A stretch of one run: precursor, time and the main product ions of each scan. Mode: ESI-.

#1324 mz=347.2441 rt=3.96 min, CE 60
mz,intensity
56.081,196
74.908,273
80.964,999
279.880,247

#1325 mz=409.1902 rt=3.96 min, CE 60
mz,intensity
62.892,46
67.070,43
76.042,42
79.956,288
80.964,999
96.959,65
144.082,41
197.163,50
216.184,49
237.941,41
349.329,61

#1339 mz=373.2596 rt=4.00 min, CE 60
mz,intensity
57.033,981
66.935,747
68.981,707
69.970,999
80.964,902
176.976,833

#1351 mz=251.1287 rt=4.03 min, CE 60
mz,intensity
63.892,824
72.031,992
81.033,904
85.016,799
166.873,999

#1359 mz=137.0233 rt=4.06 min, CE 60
mz,intensity
65.038,106
93.033,999
94.036,69

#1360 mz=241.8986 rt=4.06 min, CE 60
mz,intensity
61.987,218
103.919,999

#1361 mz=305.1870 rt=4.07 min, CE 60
mz,intensity
59.012,999
69.912,144
69.950,163
171.200,164
296.688,186

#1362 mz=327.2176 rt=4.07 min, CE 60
mz,intensity
56.120,353
75.345,430
78.569,446
88.681,394
92.340,688
92.345,999
152.549,399

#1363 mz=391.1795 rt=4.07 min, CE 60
mz,intensity
51.926,50
79.956,387
80.964,999
163.004,64
298.759,71
356.794,62

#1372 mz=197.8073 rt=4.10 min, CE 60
mz,intensity
61.987,367
88.884,53
98.063,56
103.918,67
153.941,61
160.841,295
162.838,999

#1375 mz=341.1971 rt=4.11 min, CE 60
mz,intensity
52.217,504
63.130,560
69.230,521
92.343,999
202.013,562
212.958,518

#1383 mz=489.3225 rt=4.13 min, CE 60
mz,intensity
84.964,805
256.783,835
268.012,999
408.163,864

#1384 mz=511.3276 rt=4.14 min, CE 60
mz,intensity
64.898,712
74.999,904
147.856,971
148.041,744
183.811,996
224.271,772
276.745,814
396.871,929
494.292,999

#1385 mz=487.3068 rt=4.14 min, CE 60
mz,intensity
96.958,999
127.030,340
173.963,314
264.719,327
321.760,337

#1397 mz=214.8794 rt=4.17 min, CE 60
mz,intensity
61.987,534
122.893,999
144.008,136

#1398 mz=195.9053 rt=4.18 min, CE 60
mz,intensity
61.987,239
103.919,999
160.841,170

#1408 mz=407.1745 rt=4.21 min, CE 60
mz,intensity
79.956,49
80.964,999
96.959,49

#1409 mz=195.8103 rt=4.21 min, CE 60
mz,intensity
61.987,217
103.919,999
160.841,265

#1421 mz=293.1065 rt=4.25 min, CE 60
mz,intensity
72.888,45
76.079,48
79.956,87
94.064,45
96.959,999
193.915,50
233.240,47

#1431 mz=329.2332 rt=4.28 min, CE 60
mz,intensity
59.001,760
79.956,932
85.913,863
105.954,856
243.721,885
246.927,999

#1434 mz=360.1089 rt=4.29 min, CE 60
mz,intensity
61.987,999

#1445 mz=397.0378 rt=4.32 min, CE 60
mz,intensity
86.925,128
107.049,999
119.050,157
130.864,144
143.049,580
186.783,145
187.779,136
251.132,139
256.073,138

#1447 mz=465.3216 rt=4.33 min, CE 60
mz,intensity
96.959,999
146.019,528
170.808,583
438.970,622

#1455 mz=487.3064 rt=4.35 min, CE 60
mz,intensity
57.033,417
69.033,216
71.049,249
76.027,218
85.028,236
96.959,999
278.942,240
487.306,468

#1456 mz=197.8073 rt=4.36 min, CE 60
mz,intensity
61.987,170
160.841,284
162.838,999
188.944,65
191.875,79

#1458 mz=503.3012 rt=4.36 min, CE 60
mz,intensity
52.249,119
54.192,121
54.532,159
92.341,999
134.416,166
330.251,165
331.277,145
380.912,153

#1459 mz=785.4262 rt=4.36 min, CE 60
mz,intensity
59.030,627
78.986,657
101.053,847
232.090,870
245.016,799
362.173,846
718.553,821
751.558,999
766.131,887

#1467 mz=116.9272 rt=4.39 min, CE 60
mz,intensity
99.924,999
100.924,58
116.927,166

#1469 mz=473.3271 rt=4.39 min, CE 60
mz,intensity
54.905,208
75.419,230
92.345,999
96.959,312
304.533,257

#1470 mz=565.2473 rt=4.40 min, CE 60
mz,intensity
79.956,999
95.951,276
96.959,303
162.980,198
496.118,152

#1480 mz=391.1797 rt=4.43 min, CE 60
mz,intensity
79.956,195
80.964,999
119.883,83
167.999,85
335.193,117

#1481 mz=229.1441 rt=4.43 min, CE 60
mz,intensity
56.705,427
75.454,517
79.157,515
92.343,999
103.574,509
137.389,500

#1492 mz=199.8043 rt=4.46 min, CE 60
mz,intensity
61.987,127
106.917,96
162.838,999
164.835,958

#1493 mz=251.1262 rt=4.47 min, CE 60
mz,intensity
54.416,519
67.049,606
92.343,999
99.009,642
116.479,638
177.774,575
183.139,859
215.525,546

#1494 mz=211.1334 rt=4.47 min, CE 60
mz,intensity
51.368,280
52.054,233
58.732,271
61.137,320
69.347,284
87.493,304
92.339,621
92.345,999
167.107,420
177.595,322

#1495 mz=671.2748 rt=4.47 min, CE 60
mz,intensity
73.877,201
80.964,999
131.109,220
395.694,220
443.149,220
575.930,227

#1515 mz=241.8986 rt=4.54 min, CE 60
mz,intensity
61.987,180
103.919,999

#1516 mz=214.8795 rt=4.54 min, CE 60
mz,intensity
61.987,629
122.893,999
144.008,82

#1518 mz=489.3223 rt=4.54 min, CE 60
mz,intensity
76.975,256
83.049,999
151.068,232
299.745,283
310.824,262
489.321,495

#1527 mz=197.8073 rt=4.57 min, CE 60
mz,intensity
61.987,210
160.841,343
162.838,999

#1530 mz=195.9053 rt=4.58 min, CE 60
mz,intensity
61.987,232
103.919,999
160.841,260

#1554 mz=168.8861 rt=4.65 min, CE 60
mz,intensity
52.932,38
61.987,999
89.965,46
122.893,867

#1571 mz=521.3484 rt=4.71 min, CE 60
mz,intensity
55.982,719
84.009,710
325.272,952
436.349,999

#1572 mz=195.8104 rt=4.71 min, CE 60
mz,intensity
61.987,208
103.919,999
160.841,203

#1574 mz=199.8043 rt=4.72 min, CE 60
mz,intensity
58.894,132
61.969,148
61.987,179
113.974,128
162.838,694
164.835,999
193.028,215

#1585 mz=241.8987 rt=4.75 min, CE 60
mz,intensity
61.987,209
103.919,999

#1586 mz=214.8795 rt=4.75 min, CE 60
mz,intensity
61.987,557
122.893,999
144.008,168

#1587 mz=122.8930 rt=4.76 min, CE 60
mz,intensity
58.048,764
64.037,888
70.322,708
84.479,927
92.344,999
103.613,842
111.247,764

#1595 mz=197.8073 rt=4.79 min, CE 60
mz,intensity
61.987,150
160.841,399
162.838,999

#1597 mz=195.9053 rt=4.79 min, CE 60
mz,intensity
61.987,197
103.919,999
160.841,243

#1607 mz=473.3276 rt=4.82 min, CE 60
mz,intensity
59.067,787
77.059,906
87.923,977
124.892,901
128.047,846
195.237,863
197.034,809
203.826,999

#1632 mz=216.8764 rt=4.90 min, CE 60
mz,intensity
61.987,606
122.893,37
124.890,999

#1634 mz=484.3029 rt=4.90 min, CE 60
mz,intensity
61.987,999
92.343,35

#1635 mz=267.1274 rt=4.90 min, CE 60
mz,intensity
60.035,43
73.899,54
79.956,115
96.959,999
184.826,52

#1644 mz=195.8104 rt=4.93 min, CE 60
mz,intensity
61.987,211
103.919,999
160.841,408

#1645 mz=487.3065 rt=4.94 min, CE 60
mz,intensity
50.187,182
50.547,176
61.677,174
64.058,189
72.654,190
74.498,197
81.348,213
82.410,192
92.341,999
128.618,196
143.178,214

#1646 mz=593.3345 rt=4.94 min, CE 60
mz,intensity
65.069,763
163.101,728
217.276,953
249.282,895
321.805,756
503.901,783
516.698,858
530.852,999
569.163,888

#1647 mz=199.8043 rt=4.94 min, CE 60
mz,intensity
61.987,122
145.903,68
162.838,999
164.835,759

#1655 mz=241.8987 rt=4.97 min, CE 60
mz,intensity
61.987,212
103.919,999

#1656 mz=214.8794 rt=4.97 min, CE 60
mz,intensity
61.987,532
122.893,999
144.008,114

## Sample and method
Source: Rattus norvegicus
MS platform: Thermo Q Exactive Orbitrap
Treatment: normal saline (control)
Material: feces
Health: healthy control
Sample: sample source: normal saline; chromatography: Reversed phase; ACQUITY UPLC HSS T3 (100 x 2.1mm, 1.8um); concentration: 0.90%
Dataset: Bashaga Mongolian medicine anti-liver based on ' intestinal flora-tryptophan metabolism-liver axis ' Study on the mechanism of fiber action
